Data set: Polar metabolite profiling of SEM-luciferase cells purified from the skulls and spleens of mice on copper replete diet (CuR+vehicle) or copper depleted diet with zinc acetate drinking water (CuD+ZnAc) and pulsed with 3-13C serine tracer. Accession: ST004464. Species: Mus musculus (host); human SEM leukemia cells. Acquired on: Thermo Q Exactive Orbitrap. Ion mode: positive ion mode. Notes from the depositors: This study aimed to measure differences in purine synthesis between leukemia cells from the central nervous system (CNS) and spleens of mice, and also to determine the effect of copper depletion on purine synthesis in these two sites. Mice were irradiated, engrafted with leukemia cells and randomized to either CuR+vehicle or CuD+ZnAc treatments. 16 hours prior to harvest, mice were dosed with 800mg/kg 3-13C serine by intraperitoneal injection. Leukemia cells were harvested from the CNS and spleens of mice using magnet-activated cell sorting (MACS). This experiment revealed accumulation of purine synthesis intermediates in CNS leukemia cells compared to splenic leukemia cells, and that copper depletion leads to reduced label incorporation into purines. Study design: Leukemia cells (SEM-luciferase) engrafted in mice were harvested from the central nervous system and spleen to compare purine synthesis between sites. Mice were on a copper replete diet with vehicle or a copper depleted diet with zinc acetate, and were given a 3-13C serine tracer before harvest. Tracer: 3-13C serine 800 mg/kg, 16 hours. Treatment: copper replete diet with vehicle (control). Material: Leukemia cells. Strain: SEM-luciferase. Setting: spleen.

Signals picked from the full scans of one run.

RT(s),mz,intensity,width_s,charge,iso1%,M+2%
145,268.952,1.7e6,32,-,-,-
146,114.091,2.6e6,13,-,-,-
150,260.178,2.1e7,18,1,14,-
150,416.998,1.8e6,15,1,21,-
153,237.101,1.6e7,17,1,12,8
154,151.096,4.1e6,13,-,-,-
155,130.086,3.6e6,13,-,-,-
159,124.086,5.5e6,9,-,-,-
161,221.107,3.5e7,23,1,13,5
164,246.164,5.3e6,17,1,12,-
169,204.121,3.8e6,24,-,-,-
170,123.055,2.7e7,10,1,6,-
173,124.086,1.7e7,6,-,-,-
173,473.980,3.5e6,25,1,18,-
174,873.893,5.3e6,14,1,33,30
174,878.849,2.4e6,13,-,-,-
175,477.921,9.0e6,30,1,20,20
175,466.878,3.0e6,18,1,18,20
177,450.907,2.0e7,18,1,17,12
177,202.179,2.1e6,16,-,-,-
178,232.150,1.1e8,14,1,12,1
178,446.955,3.2e7,36,-,-,-
178,846.876,3.0e6,14,1,39,-
178,410.918,2.9e6,38,-,-,-
179,124.086,6.7e6,8,-,-,-
182,445.952,2.0e8,36,-,-,-
182,447.947,2.4e7,36,1,17,2
182,240.097,2.2e6,13,1,19,32
182,276.171,2.0e6,15,-,-,-
183,841.920,1.9e6,32,1,41,32
185,648.428,8.2e6,99,-,-,-
185,412.298,2.0e6,26,1,29,-
185,185.091,1.8e6,15,-,-,-
189,418.938,7.7e6,63,-,-,-
191,124.086,3.6e6,5,-,-,-
194,647.424,1.7e7,99,-,-,-
194,649.431,1.8e6,92,-,-,-
199,268.096,2.1e6,16,1,19,-
201,269.092,2.2e6,177,-,-,-
201,202.107,2.2e6,53,-,-,-
206,124.086,4.0e6,5,-,-,-
206,180.086,2.2e6,26,-,-,-
208,218.135,1.8e7,19,1,11,1
209,220.115,6.0e7,54,1,10,-
214,241.150,2.5e6,24,-,-,-
214,124.086,2.2e6,7,-,-,-
220,136.061,5.1e6,16,1,12,4
223,129.104,6.1e6,9,-,-,-
229,166.085,1.3e8,28,1,10,-
229,120.080,8.6e7,26,1,9,-
229,176.113,1.9e7,28,-,-,-
229,289.046,1.6e7,23,1,14,-
229,114.066,9.0e6,15,1,5,-
229,117.084,5.5e6,15,-,-,-
229,103.054,2.3e6,25,1,14,-
230,129.104,7.8e6,19,-,-,-
230,118.065,2.3e6,28,1,10,-
230,175.109,1.7e6,26,-,-,-
232,172.106,1.9e6,26,-,-,-
233,338.327,7.4e6,69,1,26,-
234,124.086,1.8e6,5,-,-,-
239,132.101,6.0e6,5,-,-,-
240,118.086,3.1e6,34,-,-,-
240,102.127,2.0e6,13,-,-,-
244,121.084,3.7e6,8,-,-,-
244,144.982,1.8e6,72,-,-,-
246,118.086,4.2e6,7,-,-,-
247,413.983,1.6e8,68,1,16,8
247,809.947,2.9e7,68,1,35,21
250,86.096,1.1e7,8,-,-,-
250,112.050,3.0e6,15,1,5,-
252,139.119,7.5e6,9,-,-,-
252,124.086,2.1e6,5,-,-,-
254,137.045,9.6e6,14,1,12,3
258,204.111,2.2e6,13,-,-,-
260,133.105,5.2e6,14,1,3,-
260,378.949,2.0e6,69,-,-,-
261,139.118,1.2e7,9,-,-,-
261,206.125,2.5e6,27,1,17,-
264,205.124,3.9e7,25,-,-,-
264,86.096,2.2e7,22,1,6,-
264,74.096,2.6e6,14,-,-,-
264,204.113,2.3e6,15,1,8,-
264,204.111,2.3e6,17,1,8,-
264,144.982,2.2e6,22,-,-,-
264,204.131,2.1e6,23,-,-,-
267,132.101,9.2e7,37,1,7,1
267,201.052,8.7e6,10,1,7,-
267,330.046,3.0e6,9,1,17,-
268,301.037,2.9e6,13,1,12,-
268,332.133,1.8e6,9,1,15,-
269,204.121,3.8e8,25,-,-,-
270,139.119,1.4e7,9,-,-,-
270,76.075,5.8e6,13,1,4,-
271,232.150,3.7e6,13,1,11,-
271,92.110,2.2e6,22,-,-,-
275,139.119,1.6e7,5,-,-,-
275,124.086,9.1e6,5,-,-,-
275,162.075,2.8e6,16,-,-,-
276,193.154,2.3e6,15,1,8,-
